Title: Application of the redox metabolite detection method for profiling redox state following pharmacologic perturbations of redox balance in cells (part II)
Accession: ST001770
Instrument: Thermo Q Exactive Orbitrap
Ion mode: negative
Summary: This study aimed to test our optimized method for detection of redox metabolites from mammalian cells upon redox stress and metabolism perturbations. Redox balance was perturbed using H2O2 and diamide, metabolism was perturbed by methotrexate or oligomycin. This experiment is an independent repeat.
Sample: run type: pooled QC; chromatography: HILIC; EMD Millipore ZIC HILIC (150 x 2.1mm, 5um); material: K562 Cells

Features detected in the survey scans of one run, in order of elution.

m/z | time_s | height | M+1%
233.044 | 515 | 2.1e5 | -
242.007 | 515 | 1.8e5 | -
398.929 | 515 | 1.6e5 | -
181.992 | 515 | 1.5e5 | -
225.994 | 515 | 1.4e5 | -
241.060 | 515 | 1.4e5 | -
210.991 | 515 | 1.4e5 | -
335.017 | 515 | 1.3e5 | -
217.119 | 515 | 1.3e5 | -
366.970 | 515 | 1.3e5 | -
561.971 | 515 | 1.2e5 | 10
227.951 | 515 | 1.1e5 | -
390.915 | 515 | 1.1e5 | -
293.010 | 515 | 1.1e5 | -
319.006 | 515 | 1.1e5 | -
398.058 | 515 | 1.0e5 | -
339.977 | 515 | 9.5e4 | -
235.041 | 515 | 9.2e4 | -
359.049 | 515 | 9.0e4 | -
277.944 | 515 | 8.9e4 | -
332.056 | 515 | 7.9e4 | -
410.041 | 515 | 7.1e4 | -
351.012 | 515 | 7.0e4 | -
563.950 | 516 | 1.2e5 | 18
223.997 | 517 | 2.7e5 | -
152.989 | 517 | 2.1e5 | -
547.169 | 517 | 1.5e5 | 29
323.063 | 517 | 1.4e5 | -
347.076 | 517 | 1.3e5 | -
229.012 | 517 | 9.2e4 | -
247.994 | 517 | 8.2e4 | -
534.554 | 517 | 6.9e4 | -
567.001 | 517 | 6.9e4 | -
417.188 | 517 | 6.7e4 | -
373.185 | 517 | 6.4e4 | -
227.086 | 517 | 5.9e4 | -
409.988 | 517 | 5.8e4 | -
366.110 | 518 | 8.0e5 | -
574.095 | 518 | 1.5e5 | 11
378.086 | 518 | 1.1e5 | -
